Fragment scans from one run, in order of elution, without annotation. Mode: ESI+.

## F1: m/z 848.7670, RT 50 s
- big peaks [>50%]: 575.6295 / 549.6052
- mid-size peaks [10-50%]: 551.6207 / 577.6456 / 550.6113 / 576.6334 / 371.1672 / 603.6672 / 355.1308
- small peaks [<10%]: 552.6269 / 578.6491 / 548.5938 / 429.1733 / 445.2128 / 263.2720 / 831.9564 / 574.6169 / 281.0913

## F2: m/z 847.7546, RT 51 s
- big peaks [>50%]: 575.6301 / 549.6071
- mid-size peaks [10-50%]: 548.5949 / 576.6326 / 574.6163 / 550.6096 / 551.6221 / 602.6567 / 577.6487 / 547.5900 / 371.1652 / 573.6155 / 603.6683 / 601.6594
- small peaks [<10%]: 263.2695 / 830.9343 / 185.1794 / 81.0610

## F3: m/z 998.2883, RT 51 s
- big peaks [>50%]: 371.1662 / 445.2070
- mid-size peaks [10-50%]: 429.1709 / 355.1306 / 503.2119 / 372.1674 / 281.0904 / 446.2069
- small peaks [<10%]: 430.1710 / 223.0883 / 504.2127 / 519.2485 / 356.1314 / 297.1264 / 221.1073 / 341.0738 / 963.5065 / 964.5071

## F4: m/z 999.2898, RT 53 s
- big peaks [>50%]: 371.1011 / 372.1020 / 445.1193 / 355.0695
- mid-size peaks [10-50%]: 429.0887 / 430.0903 / 446.1212 / 356.0710 / 504.1089 / 999.2855 / 503.1075 / 281.0511 / 447.1175 / 373.1013 / 519.1392 / 431.0852 / 505.1049 / 520.1384

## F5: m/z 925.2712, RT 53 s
- big peaks [>50%]: 371.1010 / 372.1020 / 355.0698
- mid-size peaks [10-50%]: 429.0888 / 445.1199 / 430.0899 / 446.1198 / 356.0703 / 373.0996 / 281.0514 / 447.1176 / 431.0873 / 297.0823 / 357.0676 / 925.2691 / 223.0641
- small peaks [<10%]: 504.1088 / 282.0510

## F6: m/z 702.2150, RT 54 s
- big peaks [>50%]: 371.1019 / 355.0708 / 429.0892
- mid-size peaks [10-50%]: 445.1206 / 223.0635 / 372.1017 / 297.0826 / 281.0511 / 341.0182 / 430.0898 / 356.0712 / 446.1210
- small peaks [<10%]: 73.0469 / 266.9985 / 149.0444 / 298.0839 / 224.0647 / 503.1076

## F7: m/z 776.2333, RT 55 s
- big peaks [>50%]: 371.1015 / 355.0699
- mid-size peaks [10-50%]: 445.1200 / 281.0509 / 429.0887 / 223.0625 / 297.0818 / 503.1080 / 372.1033 / 446.1201
- small peaks [<10%]: 341.0165 / 356.0704 / 430.0904 / 519.1384 / 504.1074 / 267.0010 / 73.0471 / 389.1060

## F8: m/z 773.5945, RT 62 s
- big peaks [>50%]: 184.0730
- mid-size peaks [10-50%]: 773.5963
- small peaks [<10%]: 185.0769 / 756.5516

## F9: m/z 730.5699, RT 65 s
- big peaks [>50%]: 184.0733
- small peaks [<10%]: 185.0763

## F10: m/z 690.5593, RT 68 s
- big peaks [>50%]: 184.0735
- mid-size peaks [10-50%]: 121.0988 / 185.0747
- small peaks [<10%]: 104.1041 / 369.3651 / 236.2021 / 121.0462 / 659.9338 / 627.5628 / 109.0650 / 186.0737 / 137.1326

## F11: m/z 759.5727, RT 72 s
- big peaks [>50%]: 184.0733
- mid-size peaks [10-50%]: 759.5746
- small peaks [<10%]: 185.0786

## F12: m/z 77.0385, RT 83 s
- big peaks [>50%]: 51.0226 / 50.0158
- mid-size peaks [10-50%]: 45.0330 / 50.2717

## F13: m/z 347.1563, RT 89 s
- big peaks [>50%]: 168.1014 / 89.0575 / 123.1082 / 152.1058 / 59.0489
- mid-size peaks [10-50%]: 111.0793 / 242.0552 / 240.0967 / 303.1311 / 287.2379 / 117.0686 / 232.8450 / 95.0817 / 97.0651
- small peaks [<10%]: 319.1892 / 168.1481 / 123.1501 / 240.1288

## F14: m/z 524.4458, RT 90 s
- big peaks [>50%]: 184.0744 / 403.3501 / 45.0455 / 100.1100 / 46.0480 / 524.4442 / 123.0796
- mid-size peaks [10-50%]: 496.2666 / 371.3655 / 163.0169 / 489.3134 / 141.1248 / 319.1145 / 151.1458 / 349.2272 / 489.4710 / 237.2206 / 405.2547

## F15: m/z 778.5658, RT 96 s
- big peaks [>50%]: 372.1048 / 778.5655 / 123.0811 / 358.2139 / 371.0798
- mid-size peaks [10-50%]: 350.3114 / 435.3264 / 342.3402 / 371.0965 / 598.5870 / 579.4332 / 719.4589 / 568.8369 / 432.0744 / 661.5248 / 223.0639 / 700.3507 / 373.0948

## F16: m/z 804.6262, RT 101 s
- big peaks [>50%]: 804.6309
- mid-size peaks [10-50%]: 184.0710 / 185.0784 / 349.3141 / 267.1938 / 591.3530 / 121.0986 / 99.0427
- small peaks [<10%]: 635.5343 / 71.0833 / 189.1309 / 133.0839 / 400.4055 / 621.4969 / 745.4883 / 592.5931 / 536.3176 / 522.5200

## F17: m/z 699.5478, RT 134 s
- big peaks [>50%]: 109.0993 / 297.1127 / 433.2030
- mid-size peaks [10-50%]: 430.3179 / 89.0592 / 639.3142 / 699.5391 / 230.1480 / 121.0999 / 184.0762 / 247.1532 / 453.8963 / 282.1996 / 495.4204 / 406.2440
- small peaks [<10%]: 482.0989 / 393.1183 / 433.2455

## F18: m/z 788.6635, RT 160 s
- big peaks [>50%]: 184.0731
- small peaks [<10%]: 185.0752 / 207.2087 / 126.1284

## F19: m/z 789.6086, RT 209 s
- big peaks [>50%]: 184.0730
- mid-size peaks [10-50%]: 789.6132
- small peaks [<10%]: 185.0738

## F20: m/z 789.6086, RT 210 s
- big peaks [>50%]: 184.0738
- mid-size peaks [10-50%]: 789.6149
- small peaks [<10%]: 185.0745

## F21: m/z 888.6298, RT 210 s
- big peaks [>50%]: 830.5630 / 99.0428
- mid-size peaks [10-50%]: 139.0761 / 829.5353 / 401.9938 / 831.5970 / 209.0698 / 184.0735
- small peaks [<10%]: 99.0644 / 849.1579 / 332.0658

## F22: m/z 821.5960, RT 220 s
- big peaks [>50%]: 184.0732 / 821.5904
- small peaks [<10%]: 185.0749 / 89.0595 / 98.9823

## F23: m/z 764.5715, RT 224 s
- big peaks [>50%]: 184.0723 / 86.0959
- mid-size peaks [10-50%]: 529.2701 / 623.4772 / 238.1768
- small peaks [<10%]: 185.0721 / 205.1109 / 415.7051 / 454.2915 / 187.0786

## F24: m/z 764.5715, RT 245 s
- big peaks [>50%]: 623.5038
- mid-size peaks [10-50%]: 184.0740 / 624.5037 / 185.0760 / 706.5472
- small peaks [<10%]: 707.5513 / 201.1624 / 354.2773

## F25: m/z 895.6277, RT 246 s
- big peaks [>50%]: 782.5712
- mid-size peaks [10-50%]: 184.0725 / 114.0675 / 783.5751
- small peaks [<10%]: 723.4957 / 820.5642 / 783.6423 / 781.5452 / 642.4521 / 877.7144

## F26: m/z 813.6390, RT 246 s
- big peaks [>50%]: 184.0727
- small peaks [<10%]: 185.0777 / 795.5984 / 700.5234

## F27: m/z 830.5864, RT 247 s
- big peaks [>50%]: 184.0712
- mid-size peaks [10-50%]: 812.5950 / 772.5770 / 554.3899 / 185.0767 / 611.5255 / 716.5163 / 397.2193 / 186.0718 / 742.4819 / 385.2700 / 796.5444 / 773.5496 / 759.5712 / 658.3436 / 576.5067 / 812.4422
- small peaks [<10%]: 227.0868

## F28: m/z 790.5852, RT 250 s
- big peaks [>50%]: 184.0736
- mid-size peaks [10-50%]: 732.5518 / 649.5190 / 185.0767
- small peaks [<10%]: 650.5181 / 733.5627 / 128.1093 / 164.0039 / 186.0768 / 123.0370 / 649.8876

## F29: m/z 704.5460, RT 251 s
- big peaks [>50%]: 184.0732
- small peaks [<10%]: 185.0772

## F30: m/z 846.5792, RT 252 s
- big peaks [>50%]: 828.5543 / 788.6108
- mid-size peaks [10-50%]: 787.4859 / 184.0763 / 789.6287 / 714.4651 / 734.5756
- small peaks [<10%]: 185.0791 / 733.5430 / 733.5641 / 186.0787 / 829.5518 / 831.5868 / 789.4458 / 442.2238

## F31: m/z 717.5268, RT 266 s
- big peaks [>50%]: 576.5060
- mid-size peaks [10-50%]: 577.5150 / 575.5062 / 184.0732
- small peaks [<10%]: 717.5230

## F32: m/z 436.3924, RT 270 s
- big peaks [>50%]: 45.0454 / 152.0831 / 384.3248 / 95.0830 / 100.1116
- mid-size peaks [10-50%]: 85.0743 / 123.1120 / 59.0589 / 195.1221 / 308.2566 / 418.2963 / 123.0844 / 394.4374 / 401.3315
- small peaks [<10%]: 402.3418 / 390.2894 / 285.2860

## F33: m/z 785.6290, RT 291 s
- big peaks [>50%]: 184.0732
- small peaks [<10%]: 125.0001

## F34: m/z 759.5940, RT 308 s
- big peaks [>50%]: 184.0730

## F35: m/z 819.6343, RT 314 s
- big peaks [>50%]: 184.0721 / 819.6317 / 185.0775
- mid-size peaks [10-50%]: 760.5488 / 716.4916 / 761.5920 / 783.5669 / 291.1677 / 762.5790 / 718.0109 / 801.7144 / 702.4669
- small peaks [<10%]: 187.0784 / 729.4822

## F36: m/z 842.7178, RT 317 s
- big peaks [>50%]: 184.0730
- mid-size peaks [10-50%]: 785.6528 / 842.7073
- small peaks [<10%]: 185.0766 / 228.0811 / 784.5874 / 824.6832 / 120.8511 / 824.5551 / 86.0977 / 822.6743 / 824.6108

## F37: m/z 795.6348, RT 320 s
- big peaks [>50%]: 184.0737 / 795.6341
- mid-size peaks [10-50%]: 736.5470
- small peaks [<10%]: 737.4887 / 185.0742 / 739.3889

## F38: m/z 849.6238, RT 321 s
- big peaks [>50%]: 184.0717 / 774.6415 / 790.5414
- mid-size peaks [10-50%]: 309.1640 / 157.0790 / 635.3876 / 831.6555 / 773.6370 / 791.5469 / 396.8438 / 780.5966 / 124.9978 / 485.4503
- small peaks [<10%]: 790.6187 / 157.1033 / 791.6046 / 781.6171 / 288.3191

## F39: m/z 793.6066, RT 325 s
- big peaks [>50%]: 184.0749 / 793.6083 / 179.1042
- mid-size peaks [10-50%]: 186.0719 / 735.6182 / 636.3753 / 725.5364 / 185.0761 / 742.5292 / 309.2347 / 734.5129 / 771.7794 / 184.1812 / 114.0513 / 129.8384 / 753.5708 / 739.2061
- small peaks [<10%]: 526.0032

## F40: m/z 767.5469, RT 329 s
- big peaks [>50%]: 767.5416 / 708.4695
- mid-size peaks [10-50%]: 106.0880 / 162.9531 / 262.0452 / 184.0719 / 542.3593 / 708.5485
- small peaks [<10%]: 106.1095 / 709.4924

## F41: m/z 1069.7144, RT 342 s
- big peaks [>50%]: 1069.7100
- mid-size peaks [10-50%]: 522.3550 / 546.3583
- small peaks [<10%]: 524.3712 / 184.0685 / 485.2543 / 186.0715 / 1062.2595 / 542.3192 / 1052.7473 / 1051.6823 / 1067.7183 / 562.3828 / 546.8797 / 60.0787 / 524.1324 / 562.3168

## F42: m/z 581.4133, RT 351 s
- big peaks [>50%]: 524.3716
- mid-size peaks [10-50%]: 104.1070 / 523.3599
- small peaks [<10%]: 184.0729 / 506.3607 / 523.2224

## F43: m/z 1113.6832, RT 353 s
- big peaks [>50%]: 1113.6838
- mid-size peaks [10-50%]: 544.3369 / 568.3337
- small peaks [<10%]: 104.1070 / 546.3495 / 1110.6403 / 526.3245 / 545.3390 / 648.4333 / 647.4272 / 184.0732 / 937.6398 / 560.3788 / 570.3574 / 570.3276 / 582.3586 / 414.0261 / 590.3238

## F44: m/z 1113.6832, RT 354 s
- big peaks [>50%]: 1113.6863
- mid-size peaks [10-50%]: 104.1061 / 544.3339
- small peaks [<10%]: 590.2933 / 546.3453 / 1092.7146 / 725.4182 / 829.2622 / 545.6848 / 571.3683 / 1112.1187 / 671.4811 / 184.0701 / 570.7678 / 1098.1816 / 570.5186 / 283.7252 / 649.4699

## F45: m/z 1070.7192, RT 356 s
- big peaks [>50%]: 1070.7167
- mid-size peaks [10-50%]: 547.3555
- small peaks [<10%]: 184.0712 / 105.1073 / 525.3773 / 104.1065 / 1068.9349 / 524.3770 / 1050.6681 / 759.3236 / 529.3434 / 546.3630 / 549.3679 / 627.4658 / 528.3420 / 574.3038 / 537.3704 / 527.3752

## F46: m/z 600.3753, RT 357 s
- big peaks [>50%]: 542.3218
- mid-size peaks [10-50%]: 184.0741 / 104.1082 / 543.3273 / 299.1360 / 105.1097 / 177.1064
- small peaks [<10%]: 348.1052 / 524.3080 / 133.0840 / 224.1583 / 521.2608 / 281.2932 / 139.1120 / 401.0667 / 415.2573 / 222.1356 / 542.6686

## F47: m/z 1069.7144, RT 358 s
- big peaks [>50%]: 1069.7075
- mid-size peaks [10-50%]: 546.3523 / 1038.6044 / 505.1739

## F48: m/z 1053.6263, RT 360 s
- big peaks [>50%]: 1053.6243
- mid-size peaks [10-50%]: 558.2944 / 534.2961 / 104.1080 / 496.3283
- small peaks [<10%]: 475.2225 / 534.3890 / 344.7707 / 535.2796 / 499.2339 / 559.4915 / 511.3298 / 559.2861 / 558.7761

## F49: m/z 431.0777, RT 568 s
- big peaks [>50%]: 160.0343
- mid-size peaks [10-50%]: 226.0417 / 227.0499
- small peaks [<10%]: 158.9646 / 363.0905 / 209.0797 / 192.1165 / 179.0651

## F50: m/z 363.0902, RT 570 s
- big peaks [>50%]: 195.1400 / 195.0974 / 318.1025 / 248.1542
- mid-size peaks [10-50%]: 363.0860 / 283.1707 / 305.0346 / 226.0451 / 217.0566

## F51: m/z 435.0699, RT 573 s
- big peaks [>50%]: 85.0281 / 121.0533 / 45.0431 / 328.3042 / 185.9589
- mid-size peaks [10-50%]: 328.3271 / 224.1261 / 277.1880 / 316.9812 / 111.0530 / 187.1082 / 377.3048
- small peaks [<10%]: 129.0583 / 394.9780 / 328.3933

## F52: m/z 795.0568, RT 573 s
- big peaks [>50%]: 420.0138 / 545.0258 / 670.0424
- mid-size peaks [10-50%]: 421.0161 / 463.9756 / 546.0367 / 420.0772 / 778.8370 / 169.9874 / 479.9458 / 648.1731
- small peaks [<10%]: 294.9953 / 544.7675 / 585.3995 / 670.4722 / 250.1740 / 441.9961 / 545.5057

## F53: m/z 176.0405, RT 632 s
- big peaks [>50%]: 134.0200 / 148.1113

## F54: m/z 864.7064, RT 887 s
- big peaks [>50%]: 864.7046 / 734.7463
- mid-size peaks [10-50%]: 604.7947 / 812.2254 / 474.8275 / 344.8758 / 735.7401 / 832.6899 / 778.6805 / 214.9096
- small peaks [<10%]: 844.1291 / 764.4101 / 818.3867 / 840.0611 / 812.3304 / 755.7020 / 629.5856 / 812.3734

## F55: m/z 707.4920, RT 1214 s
- big peaks [>50%]: 45.0454
- mid-size peaks [10-50%]: 707.4911 / 663.4491
- small peaks [<10%]: 73.0304 / 663.5424

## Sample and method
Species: Homo sapiens
Acquired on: 6545 Q-TOF LC/MS
Dose: 2 uL injection
Study: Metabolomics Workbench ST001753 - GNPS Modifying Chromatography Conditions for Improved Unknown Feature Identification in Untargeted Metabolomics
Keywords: GNPS
Repository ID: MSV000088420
